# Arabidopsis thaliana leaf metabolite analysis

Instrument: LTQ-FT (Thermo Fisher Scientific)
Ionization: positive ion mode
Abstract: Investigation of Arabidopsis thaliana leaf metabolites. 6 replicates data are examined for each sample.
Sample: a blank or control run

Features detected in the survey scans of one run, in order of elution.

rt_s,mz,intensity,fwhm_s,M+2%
92,609.227,5.0e3,12,-
94,265.955,1.3e4,7,-
94,1124.628,8.6e3,20,-
95,1139.599,8.5e3,10,-
95,267.952,7.9e3,8,-
95,609.329,7.5e3,8,-
95,307.996,4.7e3,4,-
97,308.001,8.6e4,11,-
97,309.998,8.0e4,9,-
97,610.269,1.8e4,7,-
97,609.313,7.7e3,9,-
102,811.390,1.3e4,29,-
103,309.998,7.7e4,10,-
103,308.001,6.9e4,13,-
103,265.954,2.0e4,28,-
107,267.951,1.7e4,4,-
109,1121.675,1.5e4,19,-
109,1124.630,1.1e4,7,-
109,808.406,9.9e3,16,-
109,222.948,8.4e3,11,-
109,810.337,6.4e3,7,-
110,810.388,2.7e4,32,-
110,267.951,2.0e4,4,-
110,608.268,1.5e4,61,-
110,1126.689,7.2e3,16,-
110,609.250,6.6e3,10,-
112,269.948,7.3e3,7,-
114,607.275,5.8e3,6,-
115,311.001,7.7e3,8,-
115,810.968,4.8e3,10,-
116,265.954,2.0e4,28,-
117,570.827,2.1e4,19,-
122,810.888,1.9e4,15,-
123,609.327,4.5e3,10,-
125,609.249,6.8e3,7,-
127,607.251,6.5e3,7,-
128,1141.658,1.4e4,23,-
128,280.006,9.8e3,7,-
128,1103.651,9.1e3,28,-
128,829.360,4.1e3,6,-
130,309.998,7.5e4,16,-
131,308.001,7.5e4,12,-
131,810.889,1.9e4,43,-
131,609.249,5.7e3,12,-
135,1102.647,3.6e4,5,-
135,1124.624,1.4e4,6,-
135,811.391,1.2e4,10,-
136,1121.172,3.1e4,16,-
136,309.993,5.3e3,16,-
137,607.275,5.8e3,9,-
139,267.951,2.2e4,6,-
139,611.298,4.7e3,5,-
140,1118.724,1.6e4,7,-
140,1185.649,1.4e4,19,-
140,1120.672,1.4e4,18,-
140,280.006,8.7e3,12,-
141,265.954,2.1e4,16,-
143,810.388,1.8e4,7,-
143,609.310,5.6e3,7,-
144,810.467,7.5e3,4,-
145,309.998,6.7e4,9,-
145,308.001,6.6e4,11,-
145,267.951,2.1e4,20,-
145,1361.764,6.9e3,7,-
145,609.252,5.5e3,6,-
146,553.931,2.0e4,15,-
150,1126.688,9.8e3,12,-
153,1361.260,1.4e4,10,-
154,1123.625,8.9e3,12,-
157,308.001,7.3e4,17,107
157,570.325,1.9e4,12,-
157,609.247,5.8e3,7,-
161,269.948,7.1e3,7,-
161,397.213,6.5e3,7,-
161,267.951,2.3e4,17,-
161,265.954,2.0e4,14,-
161,626.345,9.0e3,9,-
163,810.363,4.8e3,9,-
164,1141.656,1.3e4,15,-
169,1120.670,1.2e4,7,-
173,1121.672,1.4e4,14,-
175,812.422,2.3e4,13,-
175,307.997,8.7e3,3,-
177,308.002,6.6e4,5,-
178,810.466,7.4e3,11,-
181,308.001,7.6e4,8,101
181,1185.650,1.6e4,25,-
181,1118.722,1.3e4,12,-
182,553.931,1.7e4,12,-
183,1124.626,1.4e4,4,-
183,811.379,5.5e3,10,-
183,810.358,5.1e3,10,-
185,309.998,7.1e4,9,-
185,1103.652,7.0e3,14,-
185,307.996,4.9e3,11,-
188,830.392,2.3e4,33,-
188,811.390,1.0e4,23,-
189,309.998,3.8e4,6,-
192,309.998,6.5e4,6,-
192,265.955,8.2e3,9,-
194,1141.659,1.5e4,14,-
195,1124.629,6.2e3,33,-
197,308.001,6.5e4,13,-
198,269.948,1.1e4,7,-
198,1123.794,5.9e3,6,-
200,1120.672,1.6e4,9,-
200,267.951,1.5e4,6,-
201,309.998,8.1e4,7,-
201,570.325,2.7e4,11,-
201,1118.725,1.1e4,7,-
201,626.345,9.4e3,18,-
201,308.001,7.6e4,8,-
201,553.262,4.5e4,6,-
201,265.954,1.8e4,12,-
201,810.337,4.3e3,7,-
205,235.181,7.7e3,14,-
205,1103.656,7.0e3,17,-
205,1101.590,6.3e3,6,-
206,609.331,4.1e3,19,-
206,553.250,3.7e3,7,-
207,1121.681,2.7e4,3,-
208,265.954,2.3e4,7,-
208,310.000,1.1e4,8,-
208,553.270,6.0e3,7,-
209,309.998,7.3e4,14,-
210,811.389,8.8e3,38,-
211,609.222,3.6e3,7,-
212,819.418,8.0e3,13,-
212,810.867,4.7e3,12,-
215,818.413,2.3e4,50,-
215,810.969,5.5e3,7,-
217,953.428,1.6e4,6,-
217,1120.672,1.4e4,9,-
217,267.951,1.7e4,4,-
220,1123.625,1.2e4,22,-
220,1101.604,5.3e3,7,-
221,309.998,7.4e4,10,-
221,308.002,7.2e4,8,-
221,267.951,2.0e4,7,-
222,570.828,1.6e4,34,-
225,308.001,8.1e4,6,-
227,308.001,7.4e4,4,-
227,311.995,2.4e4,30,-
229,267.951,2.6e4,7,-
229,1102.646,2.2e4,6,-
229,812.423,1.7e4,20,-
230,309.998,6.5e4,7,-
231,307.996,5.9e3,20,-
232,309.993,4.6e3,8,-
234,308.001,6.2e4,4,98
235,224.945,7.1e3,17,-
235,609.236,4.8e3,10,-
237,1120.669,1.9e4,3,-
237,819.415,1.1e4,18,-
238,553.931,1.6e4,39,-
238,1185.650,1.3e4,19,-
238,1103.650,9.2e3,18,-
238,810.338,4.5e3,8,-
241,311.001,1.0e4,6,-
241,609.224,6.3e3,10,-
241,830.896,5.9e3,9,-
242,570.827,1.2e4,13,-
242,609.325,4.8e3,6,-
243,222.948,6.3e3,7,-
243,1360.761,4.4e3,8,-
244,308.001,7.0e4,11,-
244,265.954,2.0e4,36,-
244,809.410,6.4e3,10,-
244,810.867,5.4e3,9,-
245,609.247,5.0e3,17,-
245,810.466,4.3e3,11,-
245,811.391,6.3e3,11,-
246,680.349,1.1e4,9,-
246,1126.688,1.0e4,22,-
246,1186.653,9.5e3,9,-
248,1121.675,1.2e4,18,-
248,808.406,1.9e4,6,-
248,609.322,5.0e3,7,-
249,830.392,1.5e4,25,-
252,1123.711,5.8e4,8,-
254,609.311,6.4e3,27,-
255,1118.722,1.5e4,25,-
258,953.430,1.5e4,9,-
259,1185.649,1.4e4,11,-
260,1120.670,1.9e4,6,-
261,570.325,2.6e4,20,-
261,1125.636,5.8e3,11,-
262,812.423,1.5e4,33,-
263,269.948,7.6e3,14,-
263,810.469,5.1e3,6,-
264,309.998,7.3e4,16,-
264,308.001,6.9e4,13,-
264,1087.684,8.6e3,8,-
265,1239.541,8.4e3,6,-
265,810.361,6.5e3,12,-
265,609.235,6.1e3,6,-
265,609.227,6.0e3,4,-
266,308.001,6.4e4,5,-
266,608.269,1.7e4,47,-
266,808.406,1.1e4,29,-
266,612.290,5.4e3,8,-
266,848.865,5.2e3,8,-
267,309.998,7.4e4,11,34
267,609.265,4.0e4,19,-
267,267.952,2.1e4,8,-
267,553.931,1.5e4,33,-
267,282.003,6.2e3,4,-
268,810.889,2.0e4,20,-
268,609.249,6.8e3,11,-
268,307.996,5.1e3,18,-
269,626.345,9.2e3,19,-
269,609.318,5.3e3,11,-
270,609.235,4.1e3,8,-
271,609.353,4.3e3,18,-
273,609.221,4.0e3,11,-
274,280.006,5.1e3,9,-
275,308.002,5.8e4,5,-
275,309.999,5.7e4,6,-
275,311.996,1.9e4,6,-
275,1119.729,5.2e3,8,-
277,810.467,5.3e3,10,-
277,612.292,4.4e3,8,-
278,809.411,8.9e3,5,-
280,1186.653,1.3e4,12,-
281,1102.648,3.0e4,10,-
281,1120.670,1.8e4,10,-
283,1361.264,1.8e4,15,-
283,1124.623,1.1e4,6,-
283,810.361,7.1e3,17,-
284,830.392,1.5e4,18,-
286,308.002,6.7e4,4,-
286,810.889,2.3e4,18,-
286,570.828,1.5e4,20,-
288,280.006,5.7e3,6,-
289,609.209,3.7e3,6,-
289,553.582,3.6e3,7,-
290,609.313,6.6e3,8,-
291,609.193,6.6e3,3,-
291,309.999,5.6e4,6,-
291,265.955,1.3e4,6,-
293,308.002,6.9e4,5,-
293,311.996,2.1e4,5,-
293,553.933,1.3e4,10,-
294,553.596,3.9e4,13,-
294,269.948,8.2e3,13,-
295,830.393,1.4e4,7,-
295,609.324,5.1e3,13,-
295,609.346,3.5e3,8,-
295,808.406,1.4e4,7,-
295,810.467,8.7e3,21,-
298,1102.607,8.8e3,4,-
300,609.281,2.0e6,4,5
300,1101.697,1.4e6,3,25
300,829.389,1.7e5,3,-
300,267.951,1.2e5,4,-
301,1123.678,3.7e6,3,28
301,810.415,9.1e5,5,-
301,1139.652,8.5e5,3,-
301,308.001,6.9e5,4,101
301,311.995,2.0e5,4,-
301,553.261,1.5e5,3,-
301,308.003,1.4e5,5,-
301,265.954,1.3e5,3,-
301,1118.725,1.2e5,3,-
301,607.265,8.7e4,5,-
301,309.993,5.8e4,6,-
301,818.916,5.4e4,5,-
302,235.181,1.3e5,3,-
305,282.021,6.5e3,5,-
311,235.181,9.7e4,12,-
311,308.003,1.3e4,10,-
312,810.414,1.3e5,9,-
312,1123.677,1.1e5,8,27
312,309.998,7.2e4,6,31
312,308.001,6.3e4,9,-
312,376.038,2.7e4,9,-
312,1102.698,2.5e4,9,-
312,1118.721,1.9e4,11,-
312,821.405,6.5e3,10,-
312,810.888,5.8e3,10,-
313,235.182,1.9e4,13,-
313,380.032,9.2e3,9,-
313,611.287,9.0e3,8,-
313,1124.628,6.8e3,9,-
314,818.412,6.1e3,11,-
315,249.206,6.8e3,15,-
316,282.021,4.5e3,9,-
317,249.207,7.2e3,11,-
317,1126.687,6.0e3,4,-
318,377.041,2.9e3,11,-
318,376.042,2.6e3,8,-
328,236.184,1.3e4,3,-
329,1103.703,1.1e4,9,-
330,309.998,5.3e4,9,-
331,271.188,3.6e3,9,-
332,235.180,8.0e4,9,-
332,311.995,2.0e4,7,-
332,309.004,7.9e3,9,-
332,1126.687,6.9e3,10,-
333,837.374,5.7e3,9,-
334,235.181,6.8e4,7,-
334,1124.624,2.6e3,10,-
338,282.021,3.1e3,13,-
343,235.180,5.7e4,9,-
343,249.206,7.4e3,19,-
344,378.028,2.4e3,7,-
346,271.188,3.7e3,11,-
347,377.041,3.7e3,23,-
348,1101.643,2.9e3,10,-
350,265.954,7.4e3,5,-
350,821.405,7.2e3,11,-
350,1120.724,5.6e3,7,-
351,235.181,8.3e4,12,-
351,309.998,6.1e4,25,33
351,376.038,2.9e4,16,-
351,1103.702,1.0e4,18,-
351,308.003,1.0e4,44,-
351,607.265,6.4e3,22,-
351,1124.625,5.1e3,8,-
351,810.888,5.1e3,11,-
352,378.035,2.2e4,33,-
355,249.206,6.1e3,6,-
357,309.998,3.8e4,5,-
364,235.181,6.2e4,4,-
366,814.988,5.9e3,14,-
366,953.429,5.2e3,6,-
367,271.188,7.3e3,9,-
369,1139.653,6.9e3,7,-
369,816.985,6.2e3,9,-
373,821.907,7.8e3,10,-
373,818.411,6.3e3,27,-
374,311.001,9.0e3,21,-
375,309.004,7.0e3,13,-
375,249.206,9.3e3,8,-
377,235.181,6.9e4,16,-
377,265.954,5.5e3,12,-
377,271.188,5.2e3,15,-
379,810.386,5.2e3,21,-
379,311.997,3.4e3,8,-
383,309.999,3.6e4,4,-
384,235.180,6.7e4,12,-
385,953.433,5.2e3,12,-
391,821.908,4.5e3,10,-
393,379.038,3.6e3,7,-
394,307.996,4.3e3,68,-
395,376.042,3.6e3,18,-
396,235.181,6.7e4,10,-
396,265.954,3.6e3,6,-
396,812.422,3.5e3,9,-
396,1101.643,3.3e3,13,-
397,1123.734,2.8e3,7,-
398,249.206,5.8e3,9,-
398,267.951,3.5e3,9,-
398,309.993,3.1e3,8,-
399,607.265,5.6e3,10,-
400,1119.671,3.3e3,13,-
401,818.913,5.1e3,8,-
402,821.405,6.3e3,12,-
403,309.999,3.9e4,5,-
406,235.180,6.8e4,11,-
406,309.998,5.4e4,22,-
406,265.954,3.9e3,8,-
407,1118.671,2.2e3,5,-
411,818.914,4.8e3,7,-
412,235.177,6.8e3,5,-
413,376.039,1.7e4,5,-
413,610.294,4.6e3,7,-
413,1104.703,3.5e3,10,-
414,308.002,3.2e4,5,-
417,379.039,6.4e3,10,-
418,309.004,8.6e3,67,-
418,235.180,7.3e4,11,-
418,376.039,1.9e4,6,-
418,1124.626,5.7e3,45,-
419,311.001,8.1e3,29,-
419,309.993,4.6e3,27,-
422,818.412,6.0e3,22,-
423,235.181,6.7e4,11,-
424,308.001,4.3e4,6,-
424,810.387,5.4e3,45,-
426,236.184,1.1e4,17,-
427,309.998,4.4e4,9,-
427,249.206,7.5e3,17,-
427,379.038,4.0e3,7,-
429,818.913,5.8e3,16,-
432,235.181,6.2e4,4,-
433,811.390,3.0e3,4,-
434,307.996,4.2e3,18,-
435,235.180,7.4e4,7,-
435,311.995,1.6e4,9,-
439,309.998,5.2e4,20,-
440,235.181,6.7e4,4,-
440,821.907,5.3e3,11,-
444,309.999,3.6e4,9,-
444,309.993,5.0e3,7,-
444,271.188,3.8e3,9,-
445,235.181,6.9e4,12,-
445,308.001,5.8e4,38,-
445,810.888,6.0e3,22,-
450,810.387,6.2e3,10,-
